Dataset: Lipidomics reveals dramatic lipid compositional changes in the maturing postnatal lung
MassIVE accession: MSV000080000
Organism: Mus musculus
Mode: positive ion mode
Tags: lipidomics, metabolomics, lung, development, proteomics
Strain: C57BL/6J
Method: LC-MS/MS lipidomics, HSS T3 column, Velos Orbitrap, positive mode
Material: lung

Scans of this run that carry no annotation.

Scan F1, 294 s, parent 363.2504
dominant (above 50% of base peak): [247.138]
major (20-50%): [99.064 149.018 265.133 345.277]
minor (5-20%): [221.837 246.229 261.235 263.256 299.996 303.143 317.339 318.124 318.934 321.291 327.247 346.151]
trace (below 5%): [154.142 225.083 233.109 235.117 299.293 304.075 304.948 319.902 336.305]

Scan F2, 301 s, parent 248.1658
dominant (above 50% of base peak): [153.126 231.140]
major (20-50%): [135.116]
minor (5-20%): [97.064 171.137]
trace (below 5%): [95.085 143.088 162.928]

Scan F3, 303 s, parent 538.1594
dominant (above 50% of base peak): [505.148 521.105]
minor (5-20%): [281.111 283.033 520.264]
trace (below 5%): [282.050 493.505]

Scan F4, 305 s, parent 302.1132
dominant (above 50% of base peak): [243.157]
major (20-50%): [241.235 276.889]
minor (5-20%): [103.931 105.973 106.087 113.021 138.994 139.121 141.126 144.101 177.059 233.150 234.183 256.117 258.743 284.106 299.771]

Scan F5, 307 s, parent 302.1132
dominant (above 50% of base peak): [243.225 284.084 285.247]
major (20-50%): [233.144 245.241 257.201 261.066 270.267]
minor (5-20%): [142.139 147.184 152.947 163.102 173.098 187.149 199.003 200.108 213.174 221.128 223.020 229.198 230.115 239.226 241.244 242.217 256.321 260.116 286.254 298.820]
trace (below 5%): [267.181 274.275]

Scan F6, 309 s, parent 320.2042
dominant (above 50% of base peak): [232.151 261.187 302.264]
major (20-50%): [278.907 303.276]
minor (5-20%): [97.053 98.993 117.090 129.015 137.119 139.134 141.092 150.179 160.948 164.210 181.178 194.185 201.032 208.957 215.181 222.177 225.166 231.122 235.946 241.228 243.072 249.115 251.117 262.057 270.197 276.176 277.116 280.145 292.227 301.194 320.203]

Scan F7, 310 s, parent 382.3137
dominant (above 50% of base peak): [103.090 337.047 364.289 365.239]
major (20-50%): [175.058 284.297 347.308]
minor (5-20%): [163.127 213.231 214.999 220.105 231.044 232.035 233.141 247.291 252.124 266.158 296.159 301.044 318.186 319.291 321.985 323.029 325.269 329.288 338.055 338.963 346.701]
trace (below 5%): [115.096 161.926 175.954 226.130 267.278 293.112 340.158]

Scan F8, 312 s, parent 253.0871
dominant (above 50% of base peak): [235.171]
major (20-50%): [138.174 196.179 236.166]
minor (5-20%): [151.107 178.199 193.220 195.072 211.086 217.237]
trace (below 5%): [139.183 181.071 207.205 221.159]

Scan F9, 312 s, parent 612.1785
dominant (above 50% of base peak): [355.067 357.065]
major (20-50%): [149.044 221.083 285.008 287.006 299.060 356.068]
minor (5-20%): [167.054 223.079 239.093 241.090 281.050 282.053 283.048 286.008 300.061 301.056 346.973 402.979 417.032 420.988]
trace (below 5%): [125.901 150.014 163.941 168.044 183.037 222.084 227.852 266.143 401.981 410.409 488.767]

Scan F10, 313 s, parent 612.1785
dominant (above 50% of base peak): [354.984 356.003 356.978]
minor (5-20%): [221.048 357.903 373.145 579.121 580.505 590.637 594.633 595.258]
trace (below 5%): [222.068 282.015 301.076 371.013 375.215 423.872 491.101 530.008 530.899 567.599 569.123]

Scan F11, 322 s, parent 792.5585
dominant (above 50% of base peak): [607.536]
major (20-50%): [606.584]
minor (5-20%): [575.542 605.548 651.609]
trace (below 5%): [495.374 519.491 547.444]

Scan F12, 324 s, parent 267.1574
dominant (above 50% of base peak): [249.049]
major (20-50%): [211.029]
minor (5-20%): [123.049 147.130 165.047 169.093 174.989 189.129 193.137 196.125 203.058 209.138 210.100 221.187 231.104 235.221 239.229]
trace (below 5%): [109.012 121.073 155.049 179.087 207.016 225.125 237.049]

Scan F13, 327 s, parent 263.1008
dominant (above 50% of base peak): [245.162]
minor (5-20%): [121.855 122.992 145.012 161.125 189.072 193.169 193.798 201.001 217.052 219.088 227.250 231.102 232.192 235.184 246.127]
trace (below 5%): [109.133 127.994 165.032 181.163 191.113 199.178 200.064 205.059]

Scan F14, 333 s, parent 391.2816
dominant (above 50% of base peak): [148.937 279.051]
major (20-50%): [113.064]
minor (5-20%): [166.930 261.020 373.256]
trace (below 5%): [248.196 328.229 355.234 374.320]

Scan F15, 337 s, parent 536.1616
dominant (above 50% of base peak): [149.044 299.060]
major (20-50%): [167.054 281.049 344.974]
minor (5-20%): [221.083 223.062 225.041 239.093 359.026 415.034]
trace (below 5%): [326.964 341.015]

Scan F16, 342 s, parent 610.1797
dominant (above 50% of base peak): [355.068]
major (20-50%): [221.083 285.008 299.060]
minor (5-20%): [149.044 167.054 239.093 281.049 344.974 400.982 415.034 418.991]
trace (below 5%): [225.041]

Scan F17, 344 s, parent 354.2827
dominant (above 50% of base peak): [103.057 175.056]
major (20-50%): [337.209]
minor (5-20%): [309.267 336.182]
trace (below 5%): [211.173 266.993]

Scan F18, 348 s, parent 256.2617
dominant (above 50% of base peak): [238.160]
major (20-50%): [182.984 196.119 239.252]
minor (5-20%): [109.034 112.123 126.110 134.069 151.089 164.132 171.004 178.130 185.220 198.105 203.134 221.161 224.029 256.258]
trace (below 5%): [123.094 128.098 152.160 156.181 212.914 214.258 214.920 242.305]

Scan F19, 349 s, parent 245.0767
dominant (above 50% of base peak): [245.077]
major (20-50%): [128.953]
trace (below 5%): [109.100 144.926 158.072 162.927 169.034 171.115 185.059 214.060 217.040 217.084 227.142]

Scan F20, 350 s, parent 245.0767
dominant (above 50% of base peak): [227.164 228.109]
major (20-50%): [175.094 203.181]
minor (5-20%): [85.095 117.079 118.078 125.101 135.013 137.043 140.981 150.981 159.133 163.196 171.138 185.114 187.161 200.138 201.026 212.088 215.145 217.184]
trace (below 5%): [124.030]

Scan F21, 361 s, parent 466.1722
dominant (above 50% of base peak): [337.021 393.083]
minor (5-20%): [128.953]
trace (below 5%): [101.080 131.046 139.127 194.154 199.134 218.004 257.159 279.727 369.389 372.756 407.402 412.874]

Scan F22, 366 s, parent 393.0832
dominant (above 50% of base peak): [337.056]
major (20-50%): [375.226]
minor (5-20%): [207.147 281.160 332.983 337.949 357.292]
trace (below 5%): [151.045 315.198 348.864 349.874]

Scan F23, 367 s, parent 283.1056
dominant (above 50% of base peak): [265.190]
major (20-50%): [240.993]
minor (5-20%): [185.099 223.102 224.986 229.134 237.164 239.144 247.260 248.251 251.175 264.207 266.187]
trace (below 5%): [177.109 199.072 219.279 235.186 241.970 255.063]

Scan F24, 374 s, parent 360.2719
dominant (above 50% of base peak): [283.209 301.181]
major (20-50%): [85.013 144.966 181.183]
minor (5-20%): [163.100 199.154 297.122 302.140 315.133 342.336]
trace (below 5%): [103.007 254.842 284.281 300.088 343.155]

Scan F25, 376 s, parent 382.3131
dominant (above 50% of base peak): [103.049 323.239 364.289]
major (20-50%): [175.120 232.117 319.299 322.289 337.228 365.221]
minor (5-20%): [133.056 161.133 213.185 222.184 252.179 252.990 258.174 275.293 276.250 283.246 300.169 324.063 325.001 326.150 338.944 346.243 347.275 350.377 365.939 373.693]
trace (below 5%): [163.089 250.851 259.283 261.845 309.887 345.196 348.425]

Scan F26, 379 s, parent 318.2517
dominant (above 50% of base peak): [318.253]
minor (5-20%): [259.178]
trace (below 5%): [149.013 155.143 156.145 157.147 226.215 230.112 258.176 276.969 300.166 300.196 301.223 302.739]

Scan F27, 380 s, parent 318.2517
dominant (above 50% of base peak): [259.182 300.191 301.224]
major (20-50%): [230.129 258.151 260.212 273.271]
minor (5-20%): [83.078 149.167 155.195 177.078 189.005 198.192 227.260 234.196 244.049 246.110 249.091 251.136 255.190 257.125 261.166 272.163 277.230 283.219 290.142 304.021]
trace (below 5%): [166.170 171.093 174.158 203.920 221.128 273.983 275.122 298.840 302.073]

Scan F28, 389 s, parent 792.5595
dominant (above 50% of base peak): [607.573]
minor (5-20%): [605.633 606.599 651.543 774.470]

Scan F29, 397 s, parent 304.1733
dominant (above 50% of base peak): [287.017]
major (20-50%): [286.177]
minor (5-20%): [113.006]
trace (below 5%): [244.011 259.189 272.125 287.892]

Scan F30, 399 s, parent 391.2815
dominant (above 50% of base peak): [148.912 279.061]
major (20-50%): [113.058 261.034]
minor (5-20%): [167.037 355.194 373.316]

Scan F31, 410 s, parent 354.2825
dominant (above 50% of base peak): [103.073 175.064]
major (20-50%): [337.183]
minor (5-20%): [309.228 336.182]
trace (below 5%): [266.967 295.074 322.348]

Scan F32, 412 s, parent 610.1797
dominant (above 50% of base peak): [285.008 355.068]
major (20-50%): [149.044 221.083 239.093 281.049 299.060 400.982]
minor (5-20%): [167.054 225.042 268.977 344.974 415.037 418.993]
trace (below 5%): [266.998]

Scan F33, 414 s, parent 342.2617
dominant (above 50% of base peak): [283.209]
major (20-50%): [181.072 297.069]
minor (5-20%): [85.088 163.085 282.121 284.250 324.112 325.128]
trace (below 5%): [156.980 183.043 239.193 279.174 310.199]

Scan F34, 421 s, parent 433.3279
dominant (above 50% of base peak): [320.848 322.923 415.351]
major (20-50%): [375.186 416.250]
minor (5-20%): [209.067 210.905 269.033 275.170 319.046 321.915 357.977 373.055 376.204 379.288 388.323 389.213 391.101 395.106 397.234 398.059 405.152]
trace (below 5%): [127.146 221.168 227.153 247.035 289.106 324.006 327.106 341.023 361.378 389.881 417.138 424.934]

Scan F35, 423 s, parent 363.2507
dominant (above 50% of base peak): [247.124 345.212]
major (20-50%): [99.079 265.107 346.159]
minor (5-20%): [139.080 149.002 209.267 229.953 291.059 299.279 300.061 303.035 304.305 304.974 307.062 308.267 313.053 318.109 319.037 321.027 326.070 327.101]
trace (below 5%): [116.103 164.947 204.993 246.186 271.065]

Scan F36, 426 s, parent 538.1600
dominant (above 50% of base peak): [149.044 299.060 301.057 417.032]
major (20-50%): [167.055 281.050 283.047 300.060 346.972 361.025]
minor (5-20%): [150.043 151.041 169.052 184.071 221.083 223.063 225.039 239.095 241.088 282.049 328.962 344.974 345.974 359.026 415.034 416.033]
trace (below 5%): [98.926 102.028 119.899 207.889 225.058 343.017 401.820 414.071 459.013 505.103]

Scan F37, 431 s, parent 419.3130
dominant (above 50% of base peak): [127.107 275.147 401.163 402.260]
major (20-50%): [293.215 359.134 374.244 375.112]
minor (5-20%): [149.084 211.066 225.258 247.188 271.176 301.248 315.275 338.395 355.302 356.242 357.293 359.934 373.341 376.016 395.945]
trace (below 5%): [195.079 243.082 249.069 263.263 283.132 299.008 306.258 310.936 317.255 319.088 320.302 365.268 403.010]

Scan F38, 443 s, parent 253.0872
dominant (above 50% of base peak): [235.089]
major (20-50%): [196.093 236.087]
minor (5-20%): [138.076 178.109 193.160 194.214 194.978 197.054 211.047 217.073 221.139]
trace (below 5%): [139.077 142.108 152.184 182.126]

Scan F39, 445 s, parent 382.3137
dominant (above 50% of base peak): [103.022 175.108 364.327 365.345]
minor (5-20%): [205.120 220.168 247.205 284.135 287.270 294.200 301.113 314.189 322.074 325.208 327.020 336.105 338.384 339.024 340.015 341.012 346.259 347.168 351.117]
trace (below 5%): [67.098 121.031 135.138 177.082 191.144 209.049 221.952 238.070 274.040 278.175 279.110 319.092 355.385]

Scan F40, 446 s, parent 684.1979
dominant (above 50% of base peak): [359.026]
major (20-50%): [149.044 221.083 225.041 239.093 285.008 299.059 341.016 355.067]
minor (5-20%): [167.055 223.062 281.049 324.986 400.982 418.992]
trace (below 5%): [172.200 267.975 342.990 444.512 533.158]
